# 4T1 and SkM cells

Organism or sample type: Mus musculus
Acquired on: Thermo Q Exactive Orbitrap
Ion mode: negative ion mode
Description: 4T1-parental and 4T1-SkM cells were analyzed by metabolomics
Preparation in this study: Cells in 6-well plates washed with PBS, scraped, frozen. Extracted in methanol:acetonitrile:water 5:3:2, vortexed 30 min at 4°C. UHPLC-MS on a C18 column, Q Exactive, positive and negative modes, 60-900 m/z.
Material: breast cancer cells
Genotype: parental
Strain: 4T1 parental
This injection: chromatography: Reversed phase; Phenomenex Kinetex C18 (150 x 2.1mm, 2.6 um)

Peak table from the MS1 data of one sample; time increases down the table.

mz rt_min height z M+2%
221.103 3.28 4.3e3 - -
78.917 3.28 4.2e3 - -
171.047 3.28 3.9e3 - -
378.304 3.28 3.8e3 - -
137.966 3.28 3.7e3 - -
157.991 3.28 3.6e3 - -
224.803 3.28 3.5e3 - -
612.332 3.28 2.9e3 - -
130.991 3.28 2.8e3 - -
657.335 3.28 2.6e3 - -
180.033 3.29 4.6e4 - -
91.029 3.29 4.5e4 - -
109.039 3.29 4.4e4 - -
265.148 3.29 2.7e4 - -
107.024 3.29 2.2e4 - -
68.013 3.29 1.9e4 - -
95.024 3.29 1.7e4 - -
99.924 3.29 1.6e4 - -
82.040 3.29 1.6e4 - -
202.073 3.29 8.1e3 - -
96.055 3.29 8.0e3 - -
158.071 3.29 6.7e3 - -
313.165 3.29 5.4e3 - -
299.044 3.29 5.3e3 - -
216.089 3.29 4.8e3 - -
369.301 3.29 4.0e3 - -
307.195 3.29 4.0e3 - -
654.462 3.29 3.9e3 - -
426.187 3.29 3.2e3 - -
175.886 3.29 3.0e3 - -
337.236 3.29 2.9e3 - -
110.898 3.30 5.6e3 - -
393.287 3.30 3.8e3 - -
273.075 3.30 3.4e3 - -
445.371 3.30 2.8e3 - -
238.084 3.31 4.7e3 - -
229.084 3.31 3.8e3 - -
301.096 3.31 3.5e3 - -
90.008 3.31 1.0e5 - -
121.051 3.31 4.7e4 - -
117.019 3.31 3.0e4 - -
213.089 3.31 2.1e4 - -
225.089 3.31 1.7e4 - -
146.071 3.31 1.5e4 - -
94.003 3.31 1.4e4 - -
200.094 3.31 1.2e4 - -
97.003 3.31 1.1e4 - -
183.067 3.31 9.7e3 - -
212.094 3.31 9.4e3 - -
157.015 3.31 7.6e3 - -
369.269 3.31 7.1e3 - -
100.998 3.31 7.1e3 - -
162.030 3.31 6.1e3 - -
128.024 3.31 6.1e3 - -
185.046 3.31 6.0e3 - -
93.019 3.31 5.7e3 - -
158.054 3.31 5.4e3 - -
131.011 3.31 4.3e3 - -
224.069 3.31 4.2e3 - -
235.073 3.31 4.1e3 - -
177.041 3.31 3.9e3 - -
266.116 3.31 3.8e3 - -
141.985 3.31 3.1e3 - -
146.965 3.31 3.1e3 - -
187.097 3.32 3.7e3 - -
446.243 3.32 3.0e3 - -
293.180 3.33 9.3e3 - -
159.102 3.33 3.5e3 - -
144.030 3.34 9.0e3 - -
171.030 3.34 8.9e3 - -
163.025 3.34 7.4e3 - -
150.030 3.34 7.1e3 - -
185.057 3.34 5.9e3 - -
136.947 3.34 5.5e3 - -
213.052 3.34 5.1e3 - -
513.358 3.34 5.0e3 - -
162.041 3.34 4.8e3 - -
135.019 3.34 4.7e3 - -
121.059 3.34 4.3e3 - -
761.561 3.34 4.0e3 - -
286.084 3.34 3.6e3 - -
203.032 3.34 3.3e3 - -
539.327 3.34 3.2e3 - -
184.915 3.35 5.6e3 - -
300.100 3.35 4.4e3 - -
93.000 3.35 3.7e3 - -
162.019 3.35 3.0e3 - -
105.959 3.36 1.1e4 - -
190.073 3.36 5.6e3 - -
208.105 3.36 3.9e3 - -
92.024 3.37 1.0e5 - -
133.051 3.37 7.3e4 - -
109.039 3.37 4.5e4 - -
91.029 3.37 4.0e4 - -
124.050 3.37 3.2e4 - -
116.024 3.37 2.5e4 - -
110.035 3.37 1.9e4 - -
82.028 3.37 1.5e4 - -
96.055 3.37 1.1e4 - -
80.024 3.37 1.0e4 - -
